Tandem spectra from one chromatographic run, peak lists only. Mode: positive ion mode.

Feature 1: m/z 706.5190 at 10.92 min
strong (>30%): 706.5192
medium (5-30%): 686.8362 687.1699 685.9891
weak (<5%): 687.5053 686.2391 687.8408 686.4886 674.9830 674.7283 685.7372 674.4780 675.2323 686.7410 226.9618 158.9711 329.1721 137.0632 209.0889 197.0888 123.0490 181.0916

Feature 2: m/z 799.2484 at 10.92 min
strong (>30%): 799.2479
weak (<5%): 750.5467 750.8770 750.2119 795.5798

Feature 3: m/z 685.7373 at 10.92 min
strong (>30%): 685.7369
weak (<5%): 666.6724 282.2936 123.0478 674.4815 181.0923 682.4841 682.2390 253.1163 667.6780 255.1326 251.1387 197.0879 264.2788 329.1775 207.1092 652.7189 652.9700 683.6357 267.1373 627.5935 674.7394

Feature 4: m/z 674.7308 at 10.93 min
strong (>30%): 674.7301
medium (5-30%): 671.6221
weak (<5%): 663.4719 123.0484 671.2266 672.6265 200.9614 329.1733 181.0932 195.1091 638.2039 209.0878 671.4842 137.0643 369.2037 197.0885 660.4666 255.1339 660.2200 226.9625 341.1742 237.1198

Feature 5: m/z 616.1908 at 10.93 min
strong (>30%): 616.1901 613.5836 614.5869
medium (5-30%): 123.0485 329.1722 195.1095 181.0925
weak (<5%): 255.1299 613.3586 313.1797 237.1200 295.1646 612.9528 193.0936 311.1620 197.0871 137.0643 267.1324 251.1371 183.0748 341.1752 223.1057

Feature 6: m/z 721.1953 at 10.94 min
strong (>30%): 721.1951
weak (<5%): 718.7592 719.0091 718.5071 719.2616 685.7408 685.4836 707.7512 719.5151 685.9882 707.9986 707.5024

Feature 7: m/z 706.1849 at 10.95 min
strong (>30%): 706.1848
weak (<5%): 685.7376 685.9891 686.2392 686.8375 674.7303 687.1691 685.4886 686.4888 687.5038 674.4818 674.9823

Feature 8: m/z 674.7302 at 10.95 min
strong (>30%): 674.7297
weak (<5%): 671.6219 663.4724 255.1336 329.1731 123.0487 137.0641 663.7193 311.1618 200.9599 369.2065 672.6393 181.0934 209.0880 197.0890 671.2275 613.5861 237.1203 211.1046 313.1786 671.4689 641.4614

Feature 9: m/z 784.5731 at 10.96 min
strong (>30%): 784.5724
weak (<5%): 735.8705 766.2957 736.2085 735.5386 766.5430 766.7895 766.0416 736.5366 781.5708

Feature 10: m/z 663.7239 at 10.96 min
strong (>30%): 663.7227
weak (<5%): 660.2228 660.4700 649.2138 495.2885 660.7194 551.3610 123.0475 661.3770 226.9612 607.4196 195.1105 181.0913 197.0874 652.4713 627.1913 661.4646 158.9742 255.1331 295.1664 137.0659 329.1736

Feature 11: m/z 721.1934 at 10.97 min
strong (>30%): 721.1935
medium (5-30%): 685.4709
weak (<5%): 718.7565 719.0096 718.5065 719.2599 719.5125 685.9884 708.0018 685.7379

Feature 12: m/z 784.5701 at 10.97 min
strong (>30%): 784.5703
weak (<5%): 766.2889 766.5362 735.8702 766.7926 766.0391 735.5351 706.5139 736.2045

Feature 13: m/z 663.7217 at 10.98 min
strong (>30%): 663.7216
medium (5-30%): 495.2912 551.3569
weak (<5%): 439.2266 607.4233 496.2939 552.3575 608.4214 123.0468 660.2108 652.4657 197.0852 209.0889 237.1199 255.1292 660.4640 137.0627 226.9598 661.3792 660.7231 195.1089 329.1716

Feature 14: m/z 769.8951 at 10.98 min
strong (>30%): 769.8946
weak (<5%): 766.5405 721.1953 766.2897 766.7911 721.5284 720.8591 755.5317 755.2838 755.0316 767.0457 755.7807 721.8619 733.5192 706.6652 226.9623 750.2125 766.0405 733.2720 706.1848 706.5142 750.5453

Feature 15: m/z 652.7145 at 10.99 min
strong (>30%): 652.7149
weak (<5%): 649.2094 649.4704 123.0485 193.0929 197.0861 649.7153 237.1221 638.4508 209.0883 295.1611 181.0908 649.3718 195.1076 650.4814 255.1344 223.1065 311.1617 179.1123 637.9507 251.1367 235.1396

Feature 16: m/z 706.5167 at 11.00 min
strong (>30%): 706.5165
weak (<5%): 685.9882 686.2361

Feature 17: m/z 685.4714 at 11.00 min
strong (>30%): 685.4700
weak (<5%): 666.6703 683.6296 652.4659 123.0472 652.7085 652.9602 282.2945

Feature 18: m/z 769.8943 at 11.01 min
strong (>30%): 769.8931
weak (<5%): 721.1913 766.5409 721.5276 766.7896 720.8564 755.5365 766.2906 755.2830 721.8590 733.2695 755.0285 706.6686 767.0388 755.7812 706.1843 733.0153 706.5159 733.5147

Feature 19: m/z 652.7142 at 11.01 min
strong (>30%): 652.7132
weak (<5%): 123.0464 264.2823 329.1716 209.0885 237.1199 181.0907 265.2823 223.1067 649.2094 197.0860 641.4520 649.4681 137.0636 255.1323 307.1638 309.1831 267.1309 293.1517 195.1079 193.0906 650.4207

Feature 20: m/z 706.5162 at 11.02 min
strong (>30%): 706.5166 706.1819 706.8512
weak (<5%): 705.8402

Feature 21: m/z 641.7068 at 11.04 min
strong (>30%): 641.7060
weak (<5%): 123.0472 181.0930 197.0873 193.0917 137.0616 329.1720 237.1220 638.7097 638.2099 195.1081 639.4170 295.1689 638.4499 223.1044 251.1368 255.1331 639.3878 211.1059 209.0880 311.1623 279.1352

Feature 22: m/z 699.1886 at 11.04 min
strong (>30%): 696.7419 696.9930 696.4922 697.2419 409.2853 467.3307 438.3064
medium (5-30%): 380.2614 685.7347 496.3513 525.3740 663.7181 438.8106 389.2692 697.4968 554.3965 663.9683 685.9867 447.3128 409.7878 467.8329 351.2428

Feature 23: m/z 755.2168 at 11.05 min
strong (>30%): 755.2164
medium (5-30%): 706.5155 706.8506
weak (<5%): 706.1819 707.1824 722.5110 722.2594 707.5169 722.0104 722.7616 123.0474

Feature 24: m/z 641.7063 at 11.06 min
strong (>30%): 641.7059
weak (<5%): 123.0470 255.1325 329.1732 181.0909 638.4528 223.1052 137.0624 197.0869 295.1671 209.0895 367.1939 195.1057 313.1779 221.1269 183.0716 323.1616 639.3701 385.2003 165.0611 237.1220 193.0919

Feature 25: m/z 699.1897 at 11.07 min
strong (>30%): 696.7397 696.4911 696.9900 467.3309 496.3538 438.3083 409.2841 697.2409 525.3745
medium (5-30%): 467.8310 380.2639 447.3125 697.6744 554.3990 438.8105 685.4873 525.8759 496.8546 663.7236 663.4708 389.2695 351.2424

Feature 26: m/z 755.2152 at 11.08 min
strong (>30%): 755.2153
weak (<5%): 706.5149 706.8491 706.1798 707.1843 722.5101 722.2589 123.0467

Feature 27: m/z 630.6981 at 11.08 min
strong (>30%): 630.6974
medium (5-30%): 329.1718 123.0470
weak (<5%): 197.0865 255.1279 181.0916 137.0650 226.9636 311.1598 179.1132 195.1068 237.1220 313.1785 327.1912 193.0920 253.1164 627.5620 223.1040 158.9714 295.1656 629.1230 164.0890

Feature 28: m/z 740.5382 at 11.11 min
strong (>30%): 740.5381
medium (5-30%): 722.5080 722.2576
weak (<5%): 722.0063 722.7614 723.0086 721.1853 720.8556 700.2406 699.9920 711.5026 737.5333 738.5352 711.0016 700.5031 123.0468 700.7441 179.0751 137.0631 711.2510 711.7514 670.6393

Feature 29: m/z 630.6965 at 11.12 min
strong (>30%): 630.6969
weak (<5%): 329.1713 123.0470 181.0912 137.0627 226.9599 197.0858 209.0892 195.1079 255.1319 313.1752 193.0913 325.1749 223.1046 311.1617 253.1144 264.2801 267.1313 628.5889 271.1270 253.1523 385.1985

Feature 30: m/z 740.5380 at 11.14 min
strong (>30%): 740.5361
weak (<5%): 722.5073 722.2579 722.0042 722.7584 737.5295 711.2493 738.5359 723.0025 737.0145 711.5062 699.9916 700.4916

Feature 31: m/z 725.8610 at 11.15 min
strong (>30%): 725.8605
medium (5-30%): 706.1783 706.5129 722.5075 722.2577 722.7576 711.2499
weak (<5%): 711.4983 685.4661 706.8472 710.9970 723.0095 711.7498 689.2363 686.4684 707.1765 722.0040 723.2593 688.9818 689.4865 723.5092 724.2773

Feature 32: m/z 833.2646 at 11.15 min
strong (>30%): 833.2654
weak (<5%): 789.2368 784.5684 755.5444 137.0629 755.2164 226.9592 123.0468 181.0906

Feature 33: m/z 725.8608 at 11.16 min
strong (>30%): 725.8605
medium (5-30%): 722.2574 722.5070
weak (<5%): 722.7582 706.5096 706.1773 711.2492 711.5009 685.4634 706.8467 723.0096 710.9979 711.7523 686.4692 689.2316 689.4865 688.9845 724.2763 707.1823 722.0031 723.2562 724.0220

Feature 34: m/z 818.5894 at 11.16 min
strong (>30%): 818.5892
weak (<5%): 769.8906 770.2226 123.0471 769.5537 780.7919 770.5607 815.5852 781.0434 181.0923

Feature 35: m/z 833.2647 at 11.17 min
strong (>30%): 833.2650
weak (<5%): 789.5675 789.2390 123.0465 226.9588 788.9020 181.0911 197.0871 755.2111

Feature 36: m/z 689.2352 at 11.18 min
strong (>30%): 689.2352
medium (5-30%): 686.4704
weak (<5%): 687.4847 685.4742 677.9739 197.0867 329.1715 686.1573 686.8245 123.0483 685.7276 181.0929 678.2245 685.9789 687.1610 255.1314 237.1187 687.6231 652.7100 687.5796 226.9595 652.4598

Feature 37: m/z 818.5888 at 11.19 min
strong (>30%): 818.5875
weak (<5%): 815.5870 769.8916 769.5538 123.0469 740.5323 237.1196

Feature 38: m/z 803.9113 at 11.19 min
strong (>30%): 803.9119
weak (<5%): 755.2121 755.5443 754.8762 769.7856 740.5386 725.8585 770.0339 755.8771 726.1971 181.0918 791.7968 123.0465 769.5390

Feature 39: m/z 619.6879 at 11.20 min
strong (>30%): 619.6883
medium (5-30%): 540.0300 264.2784 123.0464 478.0087
weak (<5%): 195.1080 558.0372 197.0851 181.0910 329.1695 313.1776 193.0912 255.1293 209.0860 237.1198 413.9915 617.4599 165.0601 137.0612 179.0768 393.9853 617.5016

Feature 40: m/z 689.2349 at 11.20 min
strong (>30%): 689.2341
medium (5-30%): 686.4747
weak (<5%): 687.4816 685.4642 687.1613 686.8220 677.9718 123.0466 686.1541 181.0913 329.1701 255.1289 237.1197 678.2298 687.6281 137.0609 685.9874 385.1969 183.0680 197.0845 687.3806 678.4822

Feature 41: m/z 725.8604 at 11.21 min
strong (>30%): 725.8599
weak (<5%): 722.2564 722.5052 722.7564 711.2487 685.4625 711.5001 689.2352 723.0099 686.4684 710.9969 688.9830 689.7382

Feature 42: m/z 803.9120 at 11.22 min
strong (>30%): 803.9122
weak (<5%): 755.2129 725.8623 755.5434 754.8752 740.1989 123.0471

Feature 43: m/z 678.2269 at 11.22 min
strong (>30%): 678.2274
weak (<5%): 123.0454 329.1687 200.9603 197.0865 255.1317 666.9636 674.7227 181.0911 674.9694 667.2184 307.1652 137.0641 387.2132 237.1194 641.9567 226.9601 641.6986 369.2020 675.4230 313.1747 195.1100

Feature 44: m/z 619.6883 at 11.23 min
strong (>30%): 619.6876
medium (5-30%): 264.2788 540.0259 123.0469 558.0398
weak (<5%): 478.0085 197.0863 195.1080 329.1700 181.0914 255.1318 415.9861 476.0112 193.0920 456.0116 617.5211 179.0752 393.9859 295.1648 209.0866 541.0305 137.0613

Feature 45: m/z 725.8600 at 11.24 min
strong (>30%): 725.8602
weak (<5%): 722.5070 722.2563 685.4643 722.7595 711.2465 711.5007 686.4669

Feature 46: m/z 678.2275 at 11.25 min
strong (>30%): 678.2273
weak (<5%): 123.0472 197.0860 667.2239 329.1696 251.1364 181.0917 666.9681 200.9619 137.0633 209.0872 193.0905 195.1038 674.9787 674.7183 226.9603 211.1003 269.1491 341.1671 385.1934 158.9704 237.1240

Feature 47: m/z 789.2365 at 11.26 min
strong (>30%): 789.2363
weak (<5%): 740.5367 740.8690 740.2000 769.7875 770.0406 769.5474 725.8598 741.2040 770.2883 747.7730 770.5410 786.5775

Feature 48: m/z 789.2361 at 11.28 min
strong (>30%): 789.2354
weak (<5%): 740.5345 740.1979 769.7873 770.0355 740.8708 769.5428 725.5207 725.8600 741.1971 748.0296 726.1890

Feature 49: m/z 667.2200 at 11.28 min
strong (>30%): 667.2190
weak (<5%): 123.0462 226.9592 197.0850 255.1303 181.0899 137.0628 195.1067 329.1711 267.1324 630.6975 664.4750 295.1604 665.4805 311.3082 656.2144 193.0912 211.1029 177.0922 655.9617 251.1356 369.2026

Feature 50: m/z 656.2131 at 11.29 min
strong (>30%): 656.2121
weak (<5%): 123.0455 181.0901 209.0871 652.7083 329.1719 295.1638 137.0628 223.1018 237.1178 653.2142 165.0587 183.0704 641.6942 193.0922 369.1962 311.1600 325.1750 339.1529 653.3375 295.1302 255.1301

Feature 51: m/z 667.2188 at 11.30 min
strong (>30%): 667.2189
weak (<5%): 181.0889 123.0457 237.1179 226.9583 655.9602 137.0634 209.0842 656.2094 253.1141 211.1006 255.1314 311.1597 195.1106 665.3723 311.3027 665.4694 193.0906 251.1374 267.1289 665.3407 197.0853

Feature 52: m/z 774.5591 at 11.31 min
strong (>30%): 774.5580
medium (5-30%): 725.8573 725.5220
weak (<5%): 726.1909 726.5264 758.7816 759.0303 758.5276 726.8615 737.0154 736.7653 737.2629 759.2810 181.0890 226.9602

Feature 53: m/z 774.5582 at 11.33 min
strong (>30%): 774.5580
medium (5-30%): 725.8578
weak (<5%): 725.5250 726.1934 726.5250 759.0281 758.7786 736.7640 737.0147 737.2689 726.8570 759.2794 758.5269

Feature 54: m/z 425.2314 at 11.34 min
strong (>30%): 123.0463 295.1639 181.0902 237.1187 423.2543 193.0905 223.1031 195.1071
medium (5-30%): 425.2270 137.0618 209.0870 423.2199 177.0943 179.0726 179.1103 251.1333 255.1315 121.0662 165.0570 235.1387 253.1133 183.0715

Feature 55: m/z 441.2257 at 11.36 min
strong (>30%): 123.0464 181.0916 237.1187 209.0862 195.1063 121.0665 223.1012
medium (5-30%): 197.0858 235.1393 439.2524 267.1306 255.1292 179.0745 137.0622 193.0892 183.0670 251.1335 177.0967 163.0794 253.1144 295.1618 439.2094

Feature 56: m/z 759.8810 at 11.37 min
strong (>30%): 759.8822
weak (<5%): 725.7589 747.7721 740.5332 726.0052 725.5068 740.2007 747.5216 748.0255 726.2601 756.5357 329.1682 195.1041 741.1960 197.0865 123.0461 740.8693 714.4960 726.5152 137.0609 715.0002 757.4297

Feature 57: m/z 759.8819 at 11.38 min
strong (>30%): 759.8814
weak (<5%): 725.7574 725.5084 726.0068 726.2659 757.5377 747.7738 740.2002 747.5240 714.7474 181.0897 740.5256 123.0460 758.0461 748.0240 748.2728 714.5037 137.0630 726.5111

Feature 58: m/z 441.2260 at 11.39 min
strong (>30%): 123.0453 181.0896 255.1279 237.1187 195.1052 193.0898 439.2462 235.1382 183.0692 209.0851 253.1160
medium (5-30%): 179.0742 137.0618 177.0938 121.0658 267.1273 197.0857 179.1100 251.1354 221.1219 251.0991 163.0779

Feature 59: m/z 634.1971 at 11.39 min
strong (>30%): 634.1968
medium (5-30%): 226.9598 329.1683 123.0458
weak (<5%): 181.0898 255.1278 193.0897 195.1068 137.0616 179.0752 197.0845 209.0864 158.9708 253.1126 631.3583 325.1727 295.1582 283.1243 251.1360 313.1716 267.1294 223.1031

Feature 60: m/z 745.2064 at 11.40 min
strong (>30%): 745.2043
medium (5-30%): 725.5181 725.8562 726.1909 725.7579
weak (<5%): 726.5215 726.0053 726.2541 726.8619 714.7516 123.0456 743.6399 181.0893 703.4972 703.9989 726.7599 714.5023 255.1266 715.0010 741.5327 209.0872 237.1176

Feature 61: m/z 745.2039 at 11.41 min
strong (>30%): 745.2027
medium (5-30%): 725.5142 725.8548
weak (<5%): 725.7540 726.1903 726.0054 726.5165 726.2566 714.7448 714.9987 181.0897 123.0461 715.2509 255.1280 703.7429 726.8572 137.0616 714.4943

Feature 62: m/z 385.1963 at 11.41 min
strong (>30%): 255.1293 123.0461 183.0678 181.0904 237.1184
medium (5-30%): 179.0726 197.0851 121.0669 137.0625 385.1965 223.1029 125.0247 195.1049 165.0553 225.0795 138.0696 193.0883 163.0781 177.0952 251.1368 179.1098 383.2088

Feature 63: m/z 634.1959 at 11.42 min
strong (>30%): 634.1958
medium (5-30%): 226.9575 329.1666
weak (<5%): 181.0887 255.1286 123.0453 195.1055 631.3533 158.9690 197.0846 313.1749 137.0608 631.4734 235.1372 237.1187 271.1241 209.0848 327.1495 193.0891 309.1400 221.1200 211.0994

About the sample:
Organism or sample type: Mus musculus
Instrument: maXis
Study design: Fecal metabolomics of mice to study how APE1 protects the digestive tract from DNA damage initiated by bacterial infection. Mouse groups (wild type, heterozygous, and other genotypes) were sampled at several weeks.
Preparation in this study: Fecal samples extracted with methanol; C18 reversed-phase UHPLC, Bruker maXis Impact, positive polarity LC-MS/MS.
Extract: methanol
Material: feces
Method: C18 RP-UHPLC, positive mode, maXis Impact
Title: SEED Mouse Fecal
Accession: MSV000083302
